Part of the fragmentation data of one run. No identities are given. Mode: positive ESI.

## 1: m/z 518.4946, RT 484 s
95.101	22
109.120	12
125.117	19
151.107	12
169.116	12
171.133	12
227.167	75
227.207	19
228.170	19
243.162	10
245.182	68
246.185	14
313.327	100
314.332	14
481.436	17
482.445	12
483.450	77
484.452	22

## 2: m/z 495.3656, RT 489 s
85.031	25
87.046	26
119.089	18
133.094	18
164.085	20
201.145	18
219.158	17
227.120	19
266.168	20
273.121	19
303.150	18
316.163	16
339.285	16
437.968	16
439.317	19
492.389	19
493.345	28
495.368	100

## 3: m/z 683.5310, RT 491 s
97.103	43
122.018	38
127.150	35
133.084	100
155.111	43
168.040	88
177.110	40
199.143	39
201.154	34
221.140	62
283.173	36
313.267	40
315.287	34
676.781	46
679.480	41
681.467	56
681.772	41
683.533	66

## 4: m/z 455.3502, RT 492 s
95.084	25
105.072	16
123.117	21
137.133	28
157.098	13
173.130	18
179.178	24
191.177	19
193.197	15
199.152	13
215.147	13
217.156	17
239.157	16
241.189	16
253.202	14
271.204	25
395.329	27
455.344	100

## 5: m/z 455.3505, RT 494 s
111.084	60
119.082	64
155.096	100
177.159	84
217.153	60
231.049	64
245.186	71
257.193	60
287.272	65
305.251	80
312.979	74
325.290	78
327.068	60
327.248	67
374.317	76
393.317	70
409.314	63
437.378	60

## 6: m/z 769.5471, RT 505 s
107.104	64
133.084	59
144.083	64
159.100	56
161.044	63
165.129	58
213.193	61
309.279	86
395.184	65
455.225	64
474.304	62
487.259	64
593.409	67
686.447	94
766.571	59
767.495	100
767.539	63
769.544	86

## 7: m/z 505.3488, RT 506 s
107.083	13
147.106	15
149.136	14
165.088	15
170.117	12
177.118	10
186.046	14
229.146	9
233.181	9
268.228	9
279.824	12
287.808	11
289.297	10
333.183	9
383.106	11
465.295	11
487.865	9
505.349	100

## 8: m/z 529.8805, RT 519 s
133.088	90
147.120	62
166.090	71
209.122	65
227.126	70
241.883	71
243.149	67
265.162	57
342.188	62
391.034	58
395.244	88
493.399	78
511.396	59
518.873	78
521.367	100
521.870	94
525.311	76
529.879	87

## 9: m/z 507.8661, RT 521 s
85.100	40
133.084	77
166.092	72
177.110	63
188.103	67
210.119	64
298.169	40
317.709	43
333.208	38
336.253	46
362.212	40
373.213	100
373.710	41
381.800	42
497.371	88
497.875	47
499.352	91
505.403	44

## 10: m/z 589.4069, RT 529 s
122.110	15
160.991	14
265.118	14
279.153	17
333.167	52
345.232	18
367.917	17
409.346	15
412.352	28
419.249	17
428.353	20
474.317	23
476.315	16
555.361	15
570.434	15
586.398	18
587.436	26
589.404	100

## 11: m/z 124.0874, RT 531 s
80.013	10
124.087	100

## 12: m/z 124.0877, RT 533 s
107.056	9
124.088	100

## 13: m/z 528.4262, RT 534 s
135.140	23
138.903	35
149.095	29
150.894	22
163.107	23
167.103	46
179.111	40
190.905	31
193.132	23
209.116	34
211.133	26
227.128	63
258.186	23
485.357	34
493.385	100
494.390	46
495.396	34
511.398	84

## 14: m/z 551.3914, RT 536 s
83.046	23
99.088	28
142.933	21
178.167	25
210.090	21
241.086	23
262.139	28
262.253	35
266.152	25
270.225	23
280.263	29
323.319	24
406.263	26
479.132	24
509.318	27
549.359	25
549.408	25
551.394	100

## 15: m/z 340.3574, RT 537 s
80.947	2
85.110	2
88.073	3
113.098	2
158.154	2
249.093	3
251.026	1
258.982	2
295.136	2
298.303	1
305.172	1
311.304	2
319.036	2
323.183	1
338.166	2
338.346	2
338.773	1
340.357	100

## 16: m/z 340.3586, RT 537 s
88.079	4
100.074	5
146.107	7
155.202	4
162.901	6
208.787	6
219.035	4
220.964	5
240.228	7
242.248	4
257.037	5
295.280	4
317.186	6
322.315	4
335.415	6
338.214	4
338.349	3
340.358	100

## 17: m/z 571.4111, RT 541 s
115.112	95
173.155	100
183.101	50
211.140	48
215.140	61
231.092	51
251.134	50
268.105	56
269.728	54
317.171	88
317.224	57
318.172	48
395.365	64
479.193	53
487.317	55
568.426	58
569.424	51
569.453	59

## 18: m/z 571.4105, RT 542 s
81.031	33
123.081	36
132.990	35
155.111	40
165.090	35
174.159	39
185.134	38
195.101	57
202.903	35
243.167	41
272.917	36
275.871	36
277.175	38
317.171	100
318.178	45
369.328	39
395.364	39
529.280	35

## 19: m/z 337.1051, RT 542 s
129.090	2
142.171	20
194.982	14
198.187	21
207.027	19
230.895	10
231.140	9
240.928	17
263.038	18
291.194	15
298.307	7
306.186	15
321.280	12
337.104	100

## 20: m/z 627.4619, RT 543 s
109.061	15
127.079	17
176.099	16
179.066	15
198.081	15
229.161	17
235.138	16
237.145	14
277.210	14
292.237	14
320.238	15
357.274	15
364.183	18
591.470	17
592.253	15
625.438	17
625.496	29
627.460	100

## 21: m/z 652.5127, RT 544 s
120.091	13
125.098	14
164.925	14
171.140	14
189.112	22
209.125	13
221.230	19
264.851	19
313.256	16
393.352	36
411.358	100
412.365	20
429.372	25
430.379	18
599.471	16
600.471	16
617.481	16
649.488	14

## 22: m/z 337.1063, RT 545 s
97.062	45
130.153	29
149.131	37
200.861	37
249.143	31
272.872	15
291.205	32
303.715	49
337.110	100

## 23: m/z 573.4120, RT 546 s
126.157	18
164.919	23
175.129	24
201.117	24
225.102	19
249.137	22
263.160	22
277.137	19
317.173	62
319.189	20
320.152	20
359.272	23
411.361	23
424.802	20
570.441	29
571.396	20
571.708	21
573.414	100

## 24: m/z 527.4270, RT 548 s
111.078	3
133.089	3
142.937	5
190.913	3
191.107	2
209.149	2
221.135	2
302.731	3
410.795	3
410.997	3
412.211	3
479.401	3
487.366	3
507.076	3
511.285	5
525.327	2
525.416	7
527.427	100

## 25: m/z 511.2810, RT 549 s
99.048	10
101.020	8
142.939	100
160.948	8
173.138	7
183.963	8
211.133	19
226.952	10
236.239	9
240.913	7
371.219	8
419.911	7
424.801	7
440.334	9
446.917	6
508.415	7
509.487	7
511.281	20

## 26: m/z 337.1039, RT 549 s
105.076	17
109.100	20
113.930	4
114.092	17
178.165	10
221.990	17
277.889	14
335.138	13
335.207	10
335.269	12
337.106	100

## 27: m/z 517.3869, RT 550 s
133.102	8
171.137	7
173.031	8
174.131	7
193.121	7
205.021	7
232.948	7
233.114	48
233.152	8
234.120	19
251.129	9
252.127	7
261.148	7
364.149	7
371.780	6
391.750	6
515.368	9
517.388	100

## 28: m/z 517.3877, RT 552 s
144.937	33
171.136	28
190.901	31
191.897	28
193.174	44
197.048	34
223.031	34
233.118	31
237.114	36
272.987	33
293.111	33
400.411	41
408.756	34
412.268	33
478.166	51
515.384	69
515.821	30
517.389	100

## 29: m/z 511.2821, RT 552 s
93.067	17
109.105	21
113.060	17
117.050	14
129.057	20
142.940	100
144.937	34
179.167	19
187.146	15
193.126	30
211.133	38
212.138	17
233.167	14
285.184	15
334.171	19
367.145	16
368.315	14
511.279	30

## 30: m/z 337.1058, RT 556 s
124.071	9
133.146	16
155.185	29
162.914	17
190.904	19
194.167	15
296.168	19
296.202	24
303.316	17
321.316	22
327.252	12
337.105	100

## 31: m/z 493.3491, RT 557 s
101.068	34
158.963	59
312.898	29
328.259	28
328.810	34
329.272	43
355.802	30
381.338	26
407.213	28
455.327	24
473.344	30
475.314	27
477.366	49
477.401	26
477.813	32
479.388	27
491.369	47
493.350	100

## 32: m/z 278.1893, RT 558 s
90.020	13
90.976	45
117.071	39
166.917	4
191.085	35
202.074	35
204.088	31
213.940	10
228.867	26
233.137	41
234.129	32
278.192	100

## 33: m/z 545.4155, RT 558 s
89.061	8
115.075	5
121.060	6
151.013	5
163.910	5
185.114	6
193.132	6
208.893	5
226.955	5
243.955	7
244.169	8
261.143	34
262.152	5
285.106	6
411.351	5
470.165	6
543.387	11
545.416	100

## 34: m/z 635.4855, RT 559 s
115.111	96
117.091	35
135.110	23
155.185	21
159.141	23
173.155	100
175.139	21
185.135	33
214.152	27
241.205	23
243.183	24
269.734	24
327.204	22
413.375	31
414.377	28
629.450	33
633.424	54
635.481	39

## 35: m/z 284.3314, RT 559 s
97.062	20
140.079	18
178.087	17
213.202	5
216.919	24
228.887	13
233.901	19
236.080	9
238.877	22
240.878	21
267.909	18
268.101	17
279.904	16
284.331	100

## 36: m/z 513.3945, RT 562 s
90.975	48
95.086	36
121.097	40
132.992	48
133.086	41
135.117	43
176.917	39
190.157	43
191.179	71
226.255	39
253.268	37
263.202	68
343.867	37
356.999	38
453.137	38
454.384	46
510.574	41
513.390	100

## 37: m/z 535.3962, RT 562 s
115.109	10
168.036	8
175.142	8
192.073	8
265.164	12
277.174	10
278.323	9
282.812	9
317.285	9
330.840	10
459.226	10
475.059	11
497.365	9
519.453	10
528.495	10
533.336	9
533.375	12
535.398	100

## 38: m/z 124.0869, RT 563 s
118.129	7
124.087	100

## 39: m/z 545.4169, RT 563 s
141.095	34
157.080	35
170.991	32
238.908	38
261.142	38
262.148	31
302.828	33
312.849	32
327.122	34
411.355	31
412.363	32
479.361	31
481.379	31
501.709	29
503.443	32
542.557	32
543.381	88
545.422	100

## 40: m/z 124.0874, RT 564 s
117.043	1
124.087	100

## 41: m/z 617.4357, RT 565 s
117.095	15
120.986	15
151.111	18
165.126	16
173.157	21
206.064	16
219.185	17
264.122	20
272.270	18
283.210	16
319.149	15
393.211	15
393.353	20
395.365	24
396.377	28
480.375	20
548.700	17
617.431	100

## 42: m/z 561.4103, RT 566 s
103.087	7
158.967	8
177.163	7
187.048	8
191.140	9
198.857	8
226.964	8
233.175	7
249.111	10
262.248	7
274.749	8
303.233	8
423.225	8
441.386	8
551.386	10
559.392	17
559.461	8
561.411	100

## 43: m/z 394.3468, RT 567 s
80.947	4
90.973	5
95.084	4
133.100	3
158.924	4
173.129	4
185.130	4
208.922	5
218.950	4
226.955	7
322.254	12
324.778	4
333.212	5
335.178	4
336.276	3
370.817	5
377.315	4
394.346	100

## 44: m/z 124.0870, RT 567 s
107.934	4
124.087	100

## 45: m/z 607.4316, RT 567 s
77.051	80
89.061	58
91.053	50
133.082	53
189.106	59
195.096	48
199.176	67
201.969	50
205.021	51
211.204	48
212.103	50
243.220	53
287.127	50
335.218	51
571.443	61
604.980	52
605.439	100
605.885	50

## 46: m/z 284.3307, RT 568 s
115.962	13
133.978	9
163.107	11
169.099	13
215.986	10
216.926	15
217.203	4
218.859	12
220.893	15
229.897	12
231.908	5
233.909	11
252.910	21
261.897	17
265.096	14
279.908	14
284.331	100

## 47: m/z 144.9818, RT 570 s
103.953	20
104.042	46
105.032	24
121.968	100
126.915	25
131.961	22
144.983	75

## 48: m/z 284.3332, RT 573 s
99.962	14
173.148	13
174.992	10
184.893	9
215.893	10
216.922	14
226.120	11
231.906	5
233.899	14
244.882	16
261.900	15
268.268	11
279.934	10
284.333	100

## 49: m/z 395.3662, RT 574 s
81.070	27
82.945	35
90.977	39
105.075	26
107.085	29
119.082	28
125.134	29
145.103	29
147.123	39
158.965	32
175.163	33
192.076	33
250.158	27
253.913	30
256.218	30
259.052	34
310.841	33
395.366	100

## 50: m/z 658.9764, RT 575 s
81.030	50
115.112	65
117.090	40
147.016	28
165.170	27
173.153	100
175.135	36
214.156	56
241.196	26
243.179	48
291.212	25
301.713	25
319.252	31
401.232	40
402.229	28
411.428	26
491.860	30
657.469	27

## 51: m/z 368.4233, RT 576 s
123.118	8
133.984	8
134.980	5
135.121	9
179.145	8
187.194	11
190.898	13
216.018	4
247.067	14
257.837	11
261.049	7
264.995	10
283.856	9
307.175	10
332.233	10
338.381	8
366.439	10
368.424	100

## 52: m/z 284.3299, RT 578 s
80.949	14
115.964	11
150.018	13
185.155	12
192.941	12
215.883	19
216.945	12
218.923	11
228.873	10
233.910	8
239.877	9
241.144	14
243.899	15
251.916	13
256.890	9
261.894	31
279.902	26
284.331	100

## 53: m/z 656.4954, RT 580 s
115.112	58
127.076	34
133.082	33
173.154	50
175.140	36
185.139	39
214.157	40
227.126	31
231.198	56
233.175	48
243.184	42
255.150	32
269.721	38
289.226	38
347.281	100
401.231	54
467.029	33
656.496	37

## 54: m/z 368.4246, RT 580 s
90.975	9
158.962	8
184.888	10
201.075	6
208.890	6
252.869	5
252.892	8
267.203	3
295.696	11
300.953	8
366.151	8
366.721	5
368.425	100

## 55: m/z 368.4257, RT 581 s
117.968	6
160.964	2
184.893	7
185.886	6
187.206	6
206.893	7
216.138	7
217.121	6
240.873	5
249.216	5
252.893	11
256.050	5
300.808	7
309.196	5
345.931	2
365.717	8
366.136	6
368.426	100

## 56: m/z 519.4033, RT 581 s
95.084	12
150.940	13
158.970	12
179.143	9
183.019	11
185.889	9
190.904	11
191.902	12
200.878	9
235.095	10
263.161	31
264.181	13
264.827	10
319.136	10
379.013	9
439.247	11
517.371	11
519.400	100

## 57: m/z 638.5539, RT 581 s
101.079	85
108.986	84
123.081	87
140.904	97
183.108	96
197.223	99
227.198	90
232.157	94
233.148	91
255.264	93
301.143	85
309.133	84
313.301	97
327.234	94
334.848	100
337.231	82
574.480	84
622.521	88

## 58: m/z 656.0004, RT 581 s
117.090	100
147.113	37
160.137	36
161.130	31
173.154	40
173.166	33
179.145	36
185.135	36
215.163	36
231.193	37
255.163	43
283.846	37
284.265	35
359.276	45
361.230	40
485.269	32
590.527	34
636.602	44

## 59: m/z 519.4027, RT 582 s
132.983	9
145.102	9
175.171	10
190.901	20
226.952	20
263.163	100
263.955	9
264.165	28
307.113	10
309.686	9
317.891	10
329.717	9
428.116	10
437.077	9
473.821	10
487.691	9
517.462	9
519.409	45

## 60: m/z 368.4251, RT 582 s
178.821	11
183.097	7
184.888	9
186.901	7
198.866	8
217.127	14
252.886	13
277.963	6
284.178	8
284.812	6
287.145	8
322.362	12
324.328	10
366.140	9
366.416	8
368.426	100

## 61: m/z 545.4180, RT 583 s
90.974	22
102.076	29
208.891	27
233.118	91
243.193	29
284.788	31
285.268	22
297.817	26
306.943	23
317.926	23
365.809	27
429.965	23
447.708	23
539.687	23
542.415	24
543.389	31
543.888	22
545.413	100

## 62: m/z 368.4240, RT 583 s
106.956	7
116.970	4
184.890	11
188.904	5
198.146	5
205.084	7
219.200	6
254.881	6
255.116	6
259.164	5
260.918	5
274.003	7
299.304	9
313.183	6
319.118	5
320.878	4
333.198	6
368.424	100

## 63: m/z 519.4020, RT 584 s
99.044	18
158.962	24
166.932	20
216.928	18
263.164	100
264.170	20
289.193	20
311.266	22
335.714	21
377.262	18
377.899	25
378.986	20
381.335	23
404.847	24
438.289	18
460.416	25
516.353	20
519.405	68

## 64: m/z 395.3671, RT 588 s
90.977	31
95.085	20
119.082	20
133.105	21
137.130	20
145.099	61
158.962	18
159.115	17
161.136	20
168.039	19
173.138	17
175.147	18
190.903	18
247.236	17
338.115	18
341.321	18
356.294	20
395.365	100

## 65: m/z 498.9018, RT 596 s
90.977	16
158.964	46
182.092	15
183.095	14
188.109	16
189.024	11
226.952	100
226.985	14
294.939	39
295.945	13
317.001	8
319.128	12
328.183	11
362.922	19
363.932	13
388.847	10
430.918	16
469.843	11

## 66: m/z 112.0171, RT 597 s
79.004	77
90.523	37
99.514	56
100.018	47
108.522	100
108.571	14
109.512	50

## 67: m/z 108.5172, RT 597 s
90.952	51
97.515	32
98.014	100
98.209	20
99.512	8

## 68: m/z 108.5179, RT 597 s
87.004	15
88.023	8
89.001	9
89.951	8
89.964	8
90.945	6
96.068	5
97.009	22
97.027	9
98.014	100
98.868	6
100.034	6
100.959	6
103.008	12
107.018	23

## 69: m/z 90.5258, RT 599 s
78.981	7
79.016	53
84.055	9
88.023	100
88.123	3
89.021	3

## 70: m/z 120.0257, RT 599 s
83.925	16
84.960	80
88.023	34
97.027	24
100.105	16
100.992	25
101.036	23
101.940	24
101.958	12
102.970	100
106.014	25
106.036	29
108.020	27
109.030	22
111.017	13
115.977	18
116.966	17
117.955	20

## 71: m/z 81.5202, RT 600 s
74.942	40
79.018	100

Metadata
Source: Homo sapiens
Acquired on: maXis
Extract: ethanol-water (1:1)
Material: skin swab
Clinical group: healthy
Method: C18 reverse phase, ESI positive, maXis
Study: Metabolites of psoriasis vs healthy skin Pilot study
